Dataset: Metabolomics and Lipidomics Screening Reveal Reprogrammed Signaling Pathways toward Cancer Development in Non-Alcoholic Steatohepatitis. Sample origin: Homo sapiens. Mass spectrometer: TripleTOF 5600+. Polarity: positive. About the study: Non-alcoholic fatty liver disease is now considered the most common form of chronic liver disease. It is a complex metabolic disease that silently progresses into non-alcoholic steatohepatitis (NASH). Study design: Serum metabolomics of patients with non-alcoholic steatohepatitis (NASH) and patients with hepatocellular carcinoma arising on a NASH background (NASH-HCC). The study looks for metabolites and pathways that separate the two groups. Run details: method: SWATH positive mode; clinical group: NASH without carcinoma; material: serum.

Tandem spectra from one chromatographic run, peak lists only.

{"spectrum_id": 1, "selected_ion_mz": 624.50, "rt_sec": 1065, "m_z": [221.083,281.053,339.287,355.072,356.072,357.070,475.220,496.345,504.258,518.327,534.298,535.298,536.297,557.160,560.311,602.295,605.324,607.364,608.236,608.289,608.375,610.184,611.190,612.177,613.173,614.188,615.223,615.450,616.179,617.181,618.184,618.421,619.403,619.439,621.338,622.403], "abundance": [82,43,48,221,68,62,102,47,44,94,696,189,87,101,102,52,89,40,97,42,44,333,216,155,102,91,47,51,1000,452,85,84,46,39,59,54]}

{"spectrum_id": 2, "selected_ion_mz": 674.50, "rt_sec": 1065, "m_z": [147.079,341.013,349.131,387.090,429.088,430.089,475.213,518.318,534.295,535.303,536.300,560.314,584.315,610.149,615.190,616.178,617.186,618.176,619.188,651.292,652.290,654.128,655.299,657.360,658.368,659.325,662.276,662.442,663.408,664.153,664.330,665.396,666.194,667.418,668.192,668.394], "abundance": [428,69,225,81,172,73,187,159,883,314,226,71,143,86,78,1000,392,150,72,79,80,300,80,139,71,74,68,68,87,87,106,71,68,74,143,65]}

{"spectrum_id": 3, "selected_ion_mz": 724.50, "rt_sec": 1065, "m_z": [147.080,184.073,349.136,371.120,372.123,387.094,388.099,389.096,398.230,475.225,479.325,480.323,518.324,534.298,535.305,536.299,560.313,584.310,616.179,636.449,641.412,655.136,660.393,697.248,700.135,701.150,701.362,706.518,707.411,708.400,709.444,710.411,712.441,713.533,719.236,721.272], "abundance": [218,235,206,426,125,979,229,138,129,202,199,111,195,1000,163,154,132,139,95,97,97,161,98,92,102,143,97,139,111,284,102,116,107,93,103,102]}

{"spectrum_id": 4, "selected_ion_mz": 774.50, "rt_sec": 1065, "m_z": [184.072,185.078,387.090,414.194,475.218,518.315,534.295,535.297,536.295,560.302,616.174,721.461,737.447,740.473,752.337,753.398,753.462,756.545,758.103,758.251,758.570,759.209,759.571,760.227,760.581,761.501,761.592,762.208,762.325,763.111,763.480,766.533,767.570,768.524,769.627,770.506], "abundance": [433,28,20,33,30,51,192,61,33,33,39,19,38,24,21,21,23,22,19,38,1000,45,505,32,272,18,80,21,25,27,20,27,17,18,18,36]}

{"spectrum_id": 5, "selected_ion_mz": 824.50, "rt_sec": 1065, "m_z": [104.106,184.074,387.094,431.136,459.249,475.231,496.345,518.325,519.326,520.334,534.297,535.302,536.294,544.338,560.316,761.464,789.488,800.520,804.559,805.500,806.574,807.560,808.333,808.576,809.581,810.495,810.601,811.599,814.545,817.518,818.621,820.530,821.549,822.533], "abundance": [43,155,54,57,44,109,121,812,271,84,1000,289,127,56,67,76,48,43,93,51,152,183,51,179,105,51,162,144,59,44,49,188,86,178]}

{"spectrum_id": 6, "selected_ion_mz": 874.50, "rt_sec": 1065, "m_z": [475.224,477.213,496.345,497.355,518.322,519.333,521.249,522.360,534.296,535.300,536.301,537.297,544.337,545.341,546.353,560.311,561.324,562.317,568.345,584.303,585.313,586.308,594.566,616.177,675.436,852.520,853.494,854.439,856.703,857.557,858.576,863.409,867.471,870.541,871.984,872.543], "abundance": [77,36,218,87,403,114,49,45,1000,348,135,40,247,64,56,196,90,43,61,117,39,38,38,56,36,75,38,50,53,38,50,40,45,35,35,66]}

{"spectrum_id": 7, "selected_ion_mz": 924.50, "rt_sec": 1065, "m_z": [475.223,496.337,497.338,518.319,519.328,534.299,535.300,536.292,537.302,544.343,560.316,561.312,584.304,616.178,804.302,902.464,904.506,905.504,906.274,907.455,907.942,908.244,908.972,909.531,910.265,910.483,911.482,912.429,913.476,914.521,916.347,916.529,918.529,922.019,922.484], "abundance": [68,130,51,337,77,1000,289,107,76,63,174,47,40,49,42,44,67,54,74,72,44,44,44,47,54,149,126,39,64,127,59,39,49,37,40]}

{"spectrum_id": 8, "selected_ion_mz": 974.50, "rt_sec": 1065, "m_z": [431.125,459.255,475.228,496.343,497.351,518.324,519.324,534.300,535.295,536.302,537.284,544.338,545.347,560.314,584.315,614.188,616.180,617.183,618.173,954.625,956.555,959.469,959.867,962.305,962.500,963.357,964.309,965.312,965.965,966.322,966.568,967.332,970.683,971.646,972.120,972.649], "abundance": [39,37,47,331,60,681,193,1000,275,142,51,104,36,104,108,97,838,308,89,46,52,40,40,80,60,48,814,579,43,196,40,84,54,56,77,99]}

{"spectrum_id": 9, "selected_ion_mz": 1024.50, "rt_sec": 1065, "m_z": [475.222,496.344,497.354,518.326,519.331,520.337,534.300,535.304,536.303,537.298,544.336,546.353,560.310,561.319,562.310,568.347,584.308,585.330,1001.699,1002.284,1002.634,1003.263,1006.080,1009.597,1010.573,1012.675,1013.662,1014.663,1015.670,1016.674,1017.687,1018.692,1019.681,1020.710,1021.872], "abundance": [32,128,50,360,95,42,1000,335,127,37,72,35,161,54,31,41,66,39,34,36,101,36,33,42,58,36,495,384,53,115,383,210,77,51,33]}

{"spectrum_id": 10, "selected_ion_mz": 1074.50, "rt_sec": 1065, "m_z": [496.337,518.326,519.327,534.298,535.299,536.297,544.336,560.315,561.314,584.316,1051.608,1052.605,1054.737,1055.669,1056.677,1056.803,1057.479,1057.635,1058.611,1058.782,1059.645,1059.755,1060.549,1061.671,1063.685,1064.697,1065.647,1066.301,1066.652,1067.730,1068.225,1068.701,1070.633,1070.802,1071.690,1072.131], "abundance": [101,244,70,1000,200,153,53,144,69,88,87,55,61,148,145,89,53,90,63,40,42,47,52,74,101,69,89,42,48,63,47,69,45,63,40,42]}

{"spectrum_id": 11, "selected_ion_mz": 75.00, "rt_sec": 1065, "m_z": [51.024,53.004,53.039,55.055,59.050,60.056,60.081,61.027,69.043,70.066,72.044,72.081], "abundance": [30,112,89,21,1000,69,76,80,233,59,32,95]}

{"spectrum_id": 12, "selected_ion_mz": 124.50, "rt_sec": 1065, "m_z": [55.055,56.048,58.027,58.065,59.048,59.072,62.927,65.037,67.042,68.978,70.065,72.080,73.064,74.062,77.037,78.044,79.053,91.053,92.051,93.069,94.041,100.074,103.050,104.060,106.058,108.078,114.091,115.055,116.061,117.068,118.085,119.084,120.087,121.027,121.093,122.095], "abundance": [94,51,47,791,439,183,49,382,62,76,48,94,134,47,205,81,75,490,59,74,59,65,86,117,170,80,110,193,49,129,914,1000,199,193,139,165]}

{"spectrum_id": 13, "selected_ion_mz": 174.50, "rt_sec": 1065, "m_z": [57.069,65.038,73.064,79.055,81.069,93.067,102.091,103.054,105.068,107.048,112.893,115.053,119.084,121.026,122.033,133.061,135.045,135.087,136.049,136.096,141.957,142.075,143.076,149.021,152.062,153.073,153.141,156.043,158.091,158.153,159.155,161.095,162.111,163.044,170.096,171.150], "abundance": [102,98,126,89,86,176,175,97,134,188,115,223,118,105,91,200,328,207,91,101,103,144,109,620,150,150,102,86,171,1000,187,176,155,133,323,147]}

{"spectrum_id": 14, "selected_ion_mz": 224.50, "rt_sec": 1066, "m_z": [55.053,69.069,73.063,77.037,81.068,91.054,93.068,105.069,118.050,119.052,119.086,121.065,129.065,133.099,141.000,149.022,149.134,150.025,155.070,158.028,159.065,161.093,162.086,165.053,175.145,177.126,189.096,203.142,205.158,206.171,207.166,210.125,217.104,219.168,220.177,222.116], "abundance": [137,129,236,270,133,185,285,148,119,133,157,126,201,132,145,1000,197,145,165,148,289,253,127,256,146,167,131,153,844,260,116,149,282,175,279,149]}

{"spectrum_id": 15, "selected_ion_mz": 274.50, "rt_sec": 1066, "m_z": [57.069,93.069,107.084,109.101,119.086,121.029,121.102,131.086,133.098,141.072,145.102,147.118,149.024,150.028,151.029,151.113,161.095,189.160,201.047,205.087,217.157,224.095,225.135,249.185,251.203,252.168,253.188,255.189,255.228,256.299,257.304,268.221,270.279,270.313,271.190,271.318], "abundance": [46,16,25,14,21,47,21,16,31,23,30,15,1000,144,20,16,27,21,29,102,21,15,15,32,15,23,17,22,16,88,35,15,26,89,17,16]}

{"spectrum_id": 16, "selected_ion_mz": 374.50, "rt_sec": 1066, "m_z": [107.070,119.087,147.081,148.085,149.023,187.025,259.167,267.000,275.258,276.261,292.285,297.247,301.205,313.210,315.230,317.230,319.248,325.231,329.242,335.284,341.255,349.140,349.288,351.213,352.227,353.215,355.071,355.222,359.326,363.155,365.211,365.275,367.191,369.203,371.116,371.259], "abundance": [108,68,1000,233,181,47,55,47,234,44,56,70,52,125,48,43,48,42,47,60,57,123,42,105,77,59,114,56,64,46,53,70,127,42,146,93]}

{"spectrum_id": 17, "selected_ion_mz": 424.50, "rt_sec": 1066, "m_z": [59.060,112.894,133.095,147.077,149.023,221.152,229.156,283.051,295.104,329.247,337.256,343.268,355.267,371.265,375.291,377.273,383.293,389.267,390.276,401.309,403.148,403.326,405.229,407.196,407.283,408.277,409.302,411.283,413.277,414.204,415.197,415.291,416.166,416.259,419.317], "abundance": [505,219,287,1000,261,214,282,247,266,239,214,245,271,337,255,218,449,506,291,280,585,538,383,306,604,360,346,292,386,673,284,411,245,213,764]}

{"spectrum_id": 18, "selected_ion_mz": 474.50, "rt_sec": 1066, "m_z": [60.081,86.097,87.099,104.106,105.110,125.001,147.066,163.018,166.064,184.073,185.077,186.078,221.085,258.112,263.235,313.275,314.278,339.291,341.019,369.128,401.304,419.257,419.315,429.091,437.326,438.330,443.306,445.122,445.335,451.201,455.337,459.348,461.323,463.340,465.348,466.296], "abundance": [26,76,13,383,46,98,13,13,45,1000,195,35,17,77,15,155,46,56,29,14,21,55,18,15,54,16,15,24,13,14,34,13,14,16,19,29]}

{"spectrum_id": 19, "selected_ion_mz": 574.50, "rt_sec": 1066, "m_z": [104.106,162.955,184.074,339.290,431.120,441.096,459.241,466.297,467.302,496.332,501.237,502.242,503.235,509.261,518.317,519.315,525.237,526.248,527.236,534.296,551.361,552.357,558.299,559.204,559.301,560.312,561.315,562.313,563.311,564.323,565.352,568.336,569.323,570.346,571.341,572.319], "abundance": [76,61,37,101,33,54,43,103,30,128,302,87,51,48,97,32,136,32,32,55,43,34,33,58,53,1000,414,164,106,35,60,245,98,55,49,28]}

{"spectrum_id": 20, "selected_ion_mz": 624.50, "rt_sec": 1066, "m_z": [221.080,281.049,339.289,340.295,355.070,356.072,357.069,459.246,475.225,496.344,518.329,534.296,535.297,536.299,557.160,560.316,581.320,602.297,605.376,607.361,608.233,609.309,609.464,610.184,610.361,611.184,612.187,613.181,614.188,615.429,616.177,617.175,618.189,618.414,619.403,621.370], "abundance": [79,99,51,51,272,125,64,46,118,48,75,680,210,80,89,100,62,57,61,59,121,51,83,495,50,368,239,87,128,60,1000,505,139,100,56,61]}

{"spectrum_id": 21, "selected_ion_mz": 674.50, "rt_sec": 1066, "m_z": [147.080,184.075,341.023,349.135,355.072,371.114,387.093,429.091,475.223,518.322,534.298,535.299,536.302,584.305,585.318,611.161,612.171,614.194,616.179,617.183,618.189,638.166,652.148,654.135,655.139,657.348,658.291,658.451,659.311,662.176,665.410,666.431,668.189,669.346,670.181,672.149], "abundance": [378,82,96,253,116,89,142,164,158,121,878,321,145,165,112,118,94,101,1000,549,126,104,90,293,112,94,112,87,126,95,148,172,85,120,88,152]}

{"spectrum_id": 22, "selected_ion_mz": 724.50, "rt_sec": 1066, "m_z": [147.083,184.076,349.139,350.140,371.120,372.134,387.094,388.097,389.099,398.217,399.348,425.376,431.126,475.226,479.317,480.324,518.328,534.297,535.306,536.295,560.315,561.312,584.310,616.194,693.129,697.265,702.354,707.134,708.412,709.429,710.458,715.404,717.529,719.256,719.550,722.474], "abundance": [375,269,586,124,409,126,1000,195,181,104,126,107,95,200,244,148,109,810,193,132,165,160,131,179,103,155,121,99,244,244,128,94,104,286,105,93]}

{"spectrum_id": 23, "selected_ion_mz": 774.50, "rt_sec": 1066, "m_z": [162.955,184.073,185.077,414.194,431.137,475.215,496.333,518.330,534.293,535.294,536.296,737.448,738.447,752.456,753.466,756.133,756.539,757.090,758.229,758.571,759.238,759.576,760.219,760.584,761.216,761.596,762.354,763.298,765.510,767.331,768.571,770.476,771.406,771.496,772.361,772.574], "abundance": [16,423,32,22,18,27,16,27,141,49,24,77,27,20,23,28,18,19,65,1000,22,473,38,300,20,94,18,18,43,18,16,27,19,16,21,23]}

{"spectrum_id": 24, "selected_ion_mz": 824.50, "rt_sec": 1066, "m_z": [104.108,184.074,355.067,431.134,475.225,496.349,518.324,519.324,534.297,535.297,536.305,560.301,561.316,584.321,617.187,800.561,801.521,804.532,805.567,806.549,807.565,808.439,808.590,809.582,810.602,811.602,811.652,812.601,814.438,815.281,817.581,820.537,821.512,821.538,822.536], "abundance": [55,173,78,71,79,143,557,176,1000,323,119,86,63,67,63,72,78,185,63,191,115,70,228,88,188,133,88,100,54,73,52,196,98,67,208]}

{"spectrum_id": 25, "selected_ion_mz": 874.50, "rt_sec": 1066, "m_z": [431.125,475.218,496.336,501.246,518.318,519.328,520.320,534.294,535.297,536.298,544.343,545.338,560.312,561.317,562.315,568.341,584.318,608.236,616.178,740.075,851.366,852.493,854.566,856.530,857.529,858.054,858.559,861.413,863.606,864.476,867.494,868.486,869.503,870.501,872.040,874.493], "abundance": [44,79,83,73,424,78,39,1000,187,88,156,55,202,70,36,54,90,42,71,39,55,75,61,89,39,42,61,39,50,98,50,50,39,42,39,45]}

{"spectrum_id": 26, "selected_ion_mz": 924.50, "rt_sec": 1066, "m_z": [431.125,475.223,496.344,518.322,519.324,534.295,535.295,536.293,537.315,544.337,559.191,560.318,561.322,616.180,662.429,692.357,812.289,901.005,901.477,902.519,903.189,904.561,906.422,907.987,908.540,910.479,911.466,911.511,912.555,913.510,914.520,918.366,920.600,921.521,921.986,922.559], "abundance": [59,54,63,421,113,1000,327,128,39,67,52,169,54,64,39,57,49,43,62,40,45,45,51,43,68,143,40,60,51,72,43,40,52,43,58,49]}

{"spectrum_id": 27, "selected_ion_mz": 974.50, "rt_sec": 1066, "m_z": [475.222,496.338,497.348,518.322,519.325,534.299,535.300,536.298,544.341,560.306,584.316,585.317,614.179,615.188,616.177,617.178,618.190,952.506,958.605,962.331,963.371,964.309,965.305,965.575,966.308,966.571,967.318,967.942,968.581,971.592,971.692,972.141,972.650], "abundance": [52,305,108,643,199,949,259,138,80,130,60,38,54,39,946,517,98,48,39,70,36,1000,614,65,281,56,114,36,58,39,44,44,53]}

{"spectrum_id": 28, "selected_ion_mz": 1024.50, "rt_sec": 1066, "m_z": [475.224,496.336,518.324,519.326,522.357,534.297,535.301,536.296,537.292,544.334,546.349,560.307,561.309,568.343,584.313,585.319,616.173,1001.650,1002.271,1005.783,1006.090,1008.644,1009.882,1012.650,1013.657,1014.647,1015.647,1016.627,1016.678,1017.681,1018.681,1019.699,1020.730,1022.788], "abundance": [32,74,367,92,43,1000,410,154,45,95,30,141,38,35,82,39,43,36,35,41,31,41,32,42,424,212,95,72,37,349,175,94,33,33]}

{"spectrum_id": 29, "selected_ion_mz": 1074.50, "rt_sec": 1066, "m_z": [475.228,496.335,518.324,519.327,522.352,534.297,535.301,536.309,544.338,560.311,561.317,568.346,584.313,610.218,617.187,1050.858,1052.564,1054.651,1055.633,1055.701,1056.666,1057.344,1057.665,1058.593,1059.664,1060.702,1061.524,1063.683,1064.678,1065.706,1066.038,1066.690,1067.692,1068.700,1070.356,1071.731], "abundance": [92,65,283,83,46,1000,337,147,58,198,63,60,106,53,51,61,70,47,100,86,137,50,64,70,97,73,64,145,73,84,50,50,73,107,67,56]}

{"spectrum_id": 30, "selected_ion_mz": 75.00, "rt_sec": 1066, "m_z": [50.015,53.002,53.037,54.004,54.033,55.056,56.050,58.064,59.050,60.049,60.081,61.029,61.050,62.016,65.036,69.044,70.064,72.044,72.081], "abundance": [15,152,64,16,37,24,25,34,1000,35,60,94,68,26,35,241,27,61,70]}

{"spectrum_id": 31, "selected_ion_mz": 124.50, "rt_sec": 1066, "m_z": [53.038,55.053,57.069,58.064,59.047,59.070,65.038,67.055,70.064,72.078,73.064,77.037,78.044,79.054,81.065,86.095,89.057,91.053,92.056,93.056,103.050,104.060,107.069,108.079,109.011,114.066,114.091,115.051,116.053,117.069,118.085,119.085,120.086,121.027,121.082,122.093], "abundance": [54,57,39,425,300,181,292,41,45,101,91,167,50,94,69,38,80,360,44,128,99,94,64,46,65,38,38,149,44,235,1000,794,111,169,39,59]}

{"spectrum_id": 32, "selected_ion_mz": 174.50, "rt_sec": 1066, "m_z": [55.055,59.051,65.039,77.037,91.054,102.092,105.071,107.052,112.896,115.053,120.078,121.030,128.064,130.059,132.081,133.066,135.043,146.087,148.112,149.022,153.138,156.077,158.094,158.151,159.153,160.113,161.098,162.079,162.112,163.034,167.106,168.074,169.071,170.092,171.103,172.164], "abundance": [140,128,141,173,223,147,157,310,185,227,158,128,140,165,142,319,611,229,141,490,216,137,203,1000,239,129,249,139,306,243,150,150,188,200,238,152]}

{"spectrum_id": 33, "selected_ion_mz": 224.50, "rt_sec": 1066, "m_z": [69.069,73.063,91.055,95.087,121.028,123.084,129.068,133.101,135.117,140.999,145.101,147.114,149.023,155.069,158.024,159.064,161.099,165.054,167.067,173.082,177.055,177.124,199.092,201.044,201.115,205.157,206.163,207.173,209.150,214.088,215.096,216.150,217.105,219.173,220.181,222.116], "abundance": [104,216,110,126,138,127,188,101,170,133,118,159,1000,143,123,481,107,253,105,133,181,140,104,110,111,726,225,127,108,204,104,138,344,211,347,222]}

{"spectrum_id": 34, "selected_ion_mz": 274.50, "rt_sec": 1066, "m_z": [57.070,107.079,112.898,121.029,131.086,133.095,145.099,147.117,149.024,150.026,173.054,175.113,185.131,199.133,201.044,205.087,206.095,221.119,223.101,241.128,249.182,250.192,251.169,251.203,253.182,256.182,256.301,257.303,263.197,265.218,267.121,267.230,270.282,270.315,271.193,271.311], "abundance": [39,19,17,34,22,18,21,15,1000,137,15,23,17,15,36,80,17,21,25,24,27,24,17,15,17,24,141,28,28,33,15,15,28,131,15,48]}

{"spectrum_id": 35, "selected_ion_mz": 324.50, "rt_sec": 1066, "m_z": [91.054,117.068,119.085,120.089,147.080,148.084,209.117,212.237,235.154,237.109,277.218,291.233,295.228,304.302,305.304,307.227,311.222,312.319,314.339], "abundance": [18,12,110,12,1000,148,13,12,10,12,43,11,18,112,26,18,13,11,12]}

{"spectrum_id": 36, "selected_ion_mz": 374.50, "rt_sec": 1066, "m_z": [119.085,147.081,148.086,149.023,149.090,161.095,175.134,187.026,241.194,267.000,275.260,292.285,293.216,297.248,305.248,313.217,327.249,335.281,339.256,347.253,349.135,351.210,352.228,353.236,354.288,355.075,355.222,356.222,360.335,363.164,365.292,367.194,370.326,371.124,371.250,372.122], "abundance": [125,1000,188,276,73,61,58,62,57,76,212,80,53,78,73,125,61,108,67,57,98,151,82,56,117,104,90,58,53,59,94,97,70,174,117,54]}

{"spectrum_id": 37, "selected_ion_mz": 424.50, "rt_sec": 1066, "m_z": [59.060,133.096,147.080,149.026,157.089,185.118,203.137,251.200,257.157,263.240,313.220,353.243,359.161,371.269,373.272,383.296,385.309,389.275,401.298,402.334,403.141,403.267,403.346,407.200,407.284,408.205,408.282,411.241,412.297,413.273,414.213,415.150,419.320,420.326,421.239], "abundance": [818,247,1000,221,227,774,234,221,237,386,239,216,232,245,261,297,434,454,321,214,510,346,313,497,298,224,406,216,292,267,517,234,580,362,244]}

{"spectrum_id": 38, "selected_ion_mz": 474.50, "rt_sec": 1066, "m_z": [60.081,86.096,104.106,105.110,125.001,147.069,166.064,184.073,185.077,186.078,249.185,258.113,263.235,313.277,314.280,337.235,339.290,340.294,341.014,401.314,419.257,419.319,420.261,429.089,437.329,438.331,445.120,447.341,455.337,456.347,459.348,461.329,463.343,465.347,466.302,467.305], "abundance": [24,67,359,38,82,13,39,1000,176,27,12,57,13,134,32,15,44,14,23,13,50,25,17,14,58,15,25,15,44,15,14,13,13,20,40,16]}

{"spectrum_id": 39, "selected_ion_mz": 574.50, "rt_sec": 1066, "m_z": [104.105,162.953,184.072,339.288,441.097,466.293,478.333,496.341,497.341,501.236,502.239,503.244,509.259,518.321,519.324,521.245,522.361,525.236,526.236,533.380,534.297,551.359,555.265,557.266,558.307,559.207,559.300,559.465,560.312,561.314,562.307,563.318,565.314,568.333,569.331,570.368], "abundance": [57,58,75,121,40,149,36,264,82,305,124,46,49,72,37,42,47,97,45,37,52,47,48,37,41,34,57,46,1000,423,247,111,36,177,109,61]}

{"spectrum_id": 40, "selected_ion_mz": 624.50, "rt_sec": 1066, "m_z": [221.084,339.288,355.068,356.068,357.068,475.224,518.317,534.298,535.300,536.293,557.167,558.163,560.305,561.306,600.385,602.317,603.360,605.338,608.300,609.399,610.187,611.177,612.180,613.182,613.335,614.173,615.196,616.174,617.174,618.181,618.264,618.415,619.408,619.494,620.419,621.298], "abundance": [88,54,299,101,75,60,78,542,162,80,95,69,121,58,61,54,70,55,57,68,479,287,203,99,53,75,62,1000,426,93,56,61,74,47,64,64]}
